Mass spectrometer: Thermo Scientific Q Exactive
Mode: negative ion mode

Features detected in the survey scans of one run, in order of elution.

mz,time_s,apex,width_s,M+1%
370.196,156,7.4e5,2,-
418.602,156,7.4e5,3,-
388.705,156,7.0e5,4,-
457.209,156,1.5e6,13,-
344.180,156,1.0e6,11,-
461.204,156,1.0e6,12,-
300.154,156,9.9e5,7,-
397.151,156,8.1e5,12,-
374.155,156,6.6e5,5,-
543.281,156,6.3e5,2,-
414.185,156,6.3e5,1,-
487.255,157,1.5e6,11,-
533.297,157,7.6e5,6,-
531.245,157,6.0e5,3,-
87.045,157,5.7e5,6,-
163.076,157,1.4e6,9,-
187.061,157,1.3e6,14,-
503.251,157,1.2e6,13,-
533.260,157,7.9e5,3,-
265.108,157,7.8e5,5,-
237.113,157,6.9e5,5,-
217.985,157,6.8e5,5,-
447.188,157,6.2e5,6,-
256.091,157,6.0e5,3,-
307.119,157,5.4e5,2,-
429.195,157,7.4e5,5,-
445.281,157,1.1e6,11,-
459.189,157,7.2e5,4,-
431.265,157,6.8e5,5,-
513.233,157,6.2e5,3,-
260.122,157,6.1e5,7,-
403.270,158,1.7e6,6,-
443.193,158,1.7e6,10,-
345.228,158,1.6e6,8,-
489.270,158,1.4e6,7,-
489.235,158,1.4e6,13,-
309.135,158,1.2e6,11,-
101.024,158,1.1e6,35,-
478.226,158,7.0e5,3,-
135.082,158,6.5e5,5,-
263.628,158,1.3e6,8,-
153.056,158,1.3e6,12,-
417.042,158,1.1e6,2,-
347.135,158,1.1e6,9,-
125.097,158,1.0e6,9,-
126.905,158,9.2e5,14,-
95.050,158,9.1e5,7,-
390.042,158,8.9e5,2,-
223.098,158,8.1e5,7,-
383.136,158,7.6e5,4,-
545.297,158,6.6e5,7,-
93.035,158,6.3e5,4,-
493.266,158,6.1e5,3,-
199.170,158,5.8e5,2,-
491.251,158,1.4e6,6,-
331.213,158,1.4e6,8,-
363.203,158,1.1e6,9,-
197.118,158,1.0e6,8,-
181.087,158,8.9e5,8,-
209.082,158,8.2e5,8,-
137.097,158,8.1e5,6,-
420.232,158,8.0e5,5,-
286.138,158,7.6e5,5,-
531.318,158,6.1e5,3,-
435.224,159,1.3e6,8,-
488.246,159,1.1e6,4,-
131.071,159,9.6e5,7,-
113.024,159,8.6e5,8,-
109.066,159,8.5e5,9,-
304.237,159,6.7e5,5,-
149.061,159,1.0e6,12,-
179.038,159,6.9e5,6,-
395.244,159,6.4e5,4,-
300.117,159,5.6e5,3,-
137.024,159,4.9e5,2,-
158.061,159,1.6e6,6,-
195.066,159,1.4e6,5,-
418.217,159,1.4e6,6,-
361.224,159,1.1e6,7,-
235.098,159,8.8e5,4,-
290.133,159,5.9e5,3,-
474.242,159,5.5e5,2,-
347.208,160,1.7e6,7,-
115.040,160,1.7e6,16,-
151.076,160,1.5e6,6,-
473.275,160,1.5e6,9,-
419.193,160,1.4e6,9,-
373.224,160,1.3e6,13,-
477.271,160,1.2e6,7,-
358.159,160,1.1e6,7,-
461.276,160,1.0e6,7,-
328.148,160,8.7e5,4,-
209.118,160,8.6e5,8,-
433.245,160,7.8e5,5,-
287.223,160,7.7e5,3,-
173.082,160,7.4e5,6,-
203.056,160,6.9e5,4,-
193.087,160,6.9e5,9,-
475.292,160,4.9e5,3,-
199.061,160,1.5e6,9,-
135.045,160,1.2e6,6,-
391.162,160,1.2e6,5,-
417.251,160,1.1e6,4,-
432.233,160,9.7e5,6,-
333.192,160,9.6e5,6,-
288.154,160,9.4e5,5,-
351.218,160,8.7e5,4,-
886.553,160,8.6e5,4,-
211.061,160,7.8e5,6,-
157.087,160,7.4e5,8,-
288.117,160,6.8e5,3,-
145.014,160,5.2e5,2,-
349.151,160,1.3e6,3,-
405.286,160,9.9e5,4,-
141.056,160,9.0e5,13,-
85.029,160,7.6e5,11,-
369.265,160,6.9e5,9,-
143.035,160,5.4e5,1,-
377.182,160,1.7e6,7,-
167.071,160,1.5e6,6,-
73.029,160,1.1e6,14,-
857.519,160,9.7e5,4,-
139.040,160,9.6e5,7,-
258.143,160,9.0e5,8,-
359.245,160,8.9e5,11,-
401.146,160,7.9e5,7,-
302.169,160,7.0e5,4,-
505.266,160,6.1e5,2,-
179.108,160,5.2e5,4,-
885.550,161,1.6e6,4,-
479.374,161,1.5e6,4,-
203.093,161,1.3e6,7,-
389.147,161,1.1e6,4,-
183.103,161,1.0e6,10,-
121.066,161,7.8e5,7,-
97.029,161,7.6e5,7,-
304.148,161,5.7e5,4,-
245.139,161,1.0e6,9,-
411.204,161,7.4e5,3,-
171.066,161,1.6e6,8,-
137.061,161,1.4e6,9,-
461.251,161,1.4e6,4,69
127.077,161,1.3e6,10,-
136.892,161,1.2e6,2,-
141.092,161,1.1e6,5,-
151.040,161,9.1e5,7,-
391.198,161,8.3e5,7,-
123.082,161,8.1e5,5,-
305.125,161,7.7e5,8,-
195.103,162,1.5e6,8,-
299.027,162,1.2e6,3,-
307.140,162,1.0e6,3,-
155.108,162,8.2e5,7,-
291.145,162,5.7e5,3,-
291.065,162,6.6e5,3,-
261.098,162,1.7e6,7,-
439.283,162,1.7e6,3,-
289.085,162,1.7e6,3,-
261.134,162,1.4e6,6,-
329.233,162,1.1e6,8,-
467.206,162,1.1e6,3,-
425.159,162,1.1e6,4,-
263.106,162,7.3e5,2,-
419.148,162,6.9e5,3,-
449.175,162,6.2e5,3,-
353.014,162,5.2e5,2,-
381.205,162,4.5e5,2,-
451.211,163,1.7e6,3,-
293.117,163,1.6e6,4,-
251.069,163,1.5e6,4,-
395.184,163,1.5e6,3,-
351.158,163,1.4e6,3,-
305.080,163,1.3e6,4,-
391.152,163,1.3e6,3,-
377.137,163,1.3e6,3,-
337.216,163,1.2e6,4,-
465.190,163,1.2e6,3,-
333.111,163,1.2e6,3,-
305.116,163,1.2e6,3,-
347.126,163,1.1e6,3,-
465.226,163,1.1e6,2,-
397.163,163,1.1e6,3,-
247.119,163,1.1e6,5,-
381.169,163,1.1e6,3,-
449.195,163,1.1e6,3,-
367.117,163,1.0e6,4,-
265.085,163,1.0e6,4,-
263.069,163,1.0e6,3,-
437.195,163,9.0e5,4,-
435.179,163,9.0e5,3,-
479.206,163,8.3e5,3,-
509.252,163,8.0e5,2,-
319.177,163,7.6e5,6,-
303.101,163,7.1e5,3,-
441.280,163,6.1e5,2,-
351.105,163,5.9e5,2,-
321.075,163,5.9e5,4,-
391.117,163,5.8e5,4,-
383.148,163,5.6e5,2,-
481.186,163,5.0e5,3,-
339.103,163,5.0e5,3,-
537.248,163,4.9e5,2,-
379.153,163,1.7e6,3,-
421.164,163,1.5e6,3,-
277.085,163,1.5e6,3,-
339.122,163,1.2e6,3,-
395.148,163,1.2e6,4,-
363.158,163,1.2e6,2,-
317.197,163,1.0e6,9,-
335.091,163,9.8e5,4,-
437.159,163,9.7e5,4,-
451.174,163,9.4e5,3,-
353.174,163,9.0e5,3,-
481.221,163,8.5e5,4,-
453.226,163,8.4e5,2,-
375.121,163,8.2e5,3,-
369.132,163,7.8e5,3,-
439.211,163,7.8e5,2,-
405.167,163,7.6e5,2,-
453.190,163,7.6e5,3,-
421.199,163,7.3e5,3,-
323.163,163,7.2e5,3,-
275.150,163,7.2e5,10,-
405.132,163,7.2e5,3,-
469.221,163,6.9e5,3,-
410.201,163,6.9e5,4,-
409.200,163,6.9e5,3,-
425.195,163,6.5e5,3,-
463.209,163,6.1e5,2,-
477.189,163,5.7e5,2,-
435.215,163,5.6e5,1,-
397.200,163,5.6e5,3,-
339.139,163,5.0e5,2,-
381.149,163,4.9e5,3,-
259.155,163,1.7e6,7,-
379.117,163,1.6e6,4,-
411.179,163,1.4e6,3,-
367.153,163,1.3e6,3,-
281.116,163,1.2e6,3,-
427.171,163,1.2e6,3,-
341.138,163,1.2e6,3,-
355.153,163,1.1e6,2,-
381.133,163,1.1e6,5,-
297.111,163,9.8e5,3,-
237.090,163,9.4e5,2,-
339.158,163,9.2e5,3,-
319.096,163,8.7e5,3,-
281.080,163,8.4e5,4,-
325.106,163,7.8e5,4,-
423.143,163,7.7e5,4,-
281.097,163,7.4e5,2,-
395.165,163,6.7e5,3,-
283.096,163,6.5e5,2,-
463.175,163,6.1e5,3,-
425.177,163,6.1e5,3,-
495.201,163,5.7e5,2,-
311.108,163,5.2e5,3,-
483.201,163,5.0e5,3,-
413.195,163,4.8e5,2,-
242.176,163,4.4e5,2,-
295.132,164,1.2e6,3,-
217.108,164,9.2e5,24,-
325.143,164,9.1e5,3,-
279.064,164,8.5e5,4,-
145.051,164,7.4e5,23,-
439.175,164,6.8e5,3,-
325.087,164,6.5e5,4,-
239.051,164,6.4e5,3,-
355.249,164,6.0e5,5,-
311.091,164,5.9e5,3,-
273.171,164,1.3e6,7,-
524.300,164,1.2e6,5,-
476.279,164,7.9e5,5,-
620.293,164,7.9e5,4,-
571.291,164,6.1e5,3,-
478.294,164,6.1e5,4,-
309.075,164,6.0e5,4,-
528.309,164,4.8e5,3,-
321.184,164,4.4e5,2,-
496.268,164,4.3e5,4,-
311.127,164,4.0e5,4,-
215.129,164,5.7e5,13,-
842.536,164,4.5e5,23,-
71.014,165,1.6e6,21,-
556.318,165,1.4e6,5,29
544.318,165,2.6e5,2,-
127.943,165,4.6e5,18,-
319.241,165,4.6e5,16,-
195.030,165,3.8e5,6,-
526.295,166,2.7e5,2,-
247.083,166,2.2e5,18,-
840.532,166,9.7e5,26,-
489.491,166,4.1e5,14,-
135.895,166,3.3e5,10,-
389.536,166,2.2e5,11,-
162.843,166,5.0e5,23,-
327.110,166,2.2e5,11,-
302.982,167,2.6e5,15,-
382.486,167,3.5e5,18,-
435.489,167,2.8e5,14,-
127.017,167,2.7e5,10,-
513.995,167,2.0e5,15,-
123.949,167,1.2e6,20,-
299.986,167,7.1e5,21,-
464.302,168,5.3e5,12,-
408.988,168,3.4e5,16,-
166.835,168,1.9e5,20,-
383.485,168,3.8e5,18,-
145.014,168,2.7e5,28,-
141.092,168,2.5e5,12,-
137.024,168,2.1e5,26,-
299.078,168,2.0e5,8,-
623.996,169,2.3e5,16,-
146.967,169,2.3e5,18,-
407.989,169,5.1e5,20,-
125.946,169,1.2e6,20,-
248.998,169,2.3e5,17,-
231.992,169,2.4e5,7,-
164.840,170,4.6e5,24,-
74.940,170,7.5e5,22,-
410.985,171,2.6e5,15,-
166.051,171,2.4e5,16,-
246.992,171,2.1e5,9,-
189.041,171,7.5e5,20,-
327.233,171,3.1e5,25,-
83.050,171,2.5e5,22,-
817.536,172,6.7e5,31,-
252.974,172,3.2e5,19,-
151.040,172,2.7e5,36,-
297.099,172,2.5e5,9,-
462.990,172,9.9e5,21,-
491.488,172,2.5e5,17,-
622.998,172,2.0e5,16,-
246.107,172,3.4e5,14,-
232.091,172,2.2e5,14,-
792.532,173,6.1e5,35,-
201.041,173,2.8e5,12,-
595.497,173,2.3e5,14,-
301.983,173,1.5e6,21,-
246.982,173,8.4e5,21,-
203.056,173,3.2e5,16,-
596.496,173,2.4e5,14,-
304.237,173,2.1e5,22,-
330.482,173,8.2e5,19,-
106.923,173,6.6e5,20,-
357.982,173,5.7e5,18,-
91.967,173,4.2e5,18,-
110.917,173,2.3e5,17,-
113.024,173,2.1e5,36,-
303.980,174,1.2e6,22,-
356.983,174,1.1e6,21,-
329.483,174,1.0e6,19,-
354.986,174,9.8e5,20,-
250.977,174,8.8e5,21,-
328.485,174,8.8e5,19,-
464.987,174,6.8e5,21,-
108.920,174,6.7e5,20,-
199.970,174,6.0e5,20,-
327.486,174,5.8e5,15,-
331.480,174,4.8e5,18,-
463.988,174,4.0e5,18,-
819.532,174,2.4e5,27,-
208.065,174,3.6e5,18,-
159.030,174,3.3e5,17,-
381.488,174,2.9e5,18,-
352.989,174,2.8e5,17,-
99.009,174,2.4e5,18,-
458.996,174,2.1e5,17,-
816.532,174,1.4e6,32,-
248.980,174,1.4e6,21,-
515.992,174,3.8e5,18,52
490.490,174,3.4e5,18,-
466.984,174,3.0e5,18,-
488.493,174,2.6e5,16,-
487.494,174,2.0e5,10,-
254.080,174,3.9e5,20,-
384.484,175,3.1e5,17,-
277.129,175,2.7e5,37,-
332.479,175,2.3e5,17,-
219.107,175,2.0e5,16,-
460.993,175,6.9e5,20,50
841.535,175,4.8e5,26,-
836.009,175,2.3e5,8,-
355.985,176,8.0e5,19,-
305.977,176,5.0e5,21,-
358.980,176,4.6e5,18,-
353.988,176,3.2e5,15,-
282.252,176,2.1e5,24,-
409.986,177,6.4e5,20,-
411.984,177,3.9e5,19,-
838.006,177,2.2e5,11,-
436.488,178,3.0e5,16,-
794.529,178,2.4e5,22,-
103.040,178,4.6e5,28,-
117.056,178,3.8e5,47,-
818.531,178,5.3e5,27,-
146.867,178,3.1e5,16,-
793.536,178,3.0e5,26,-
158.082,179,2.7e5,25,-
75.009,179,9.5e5,62,-
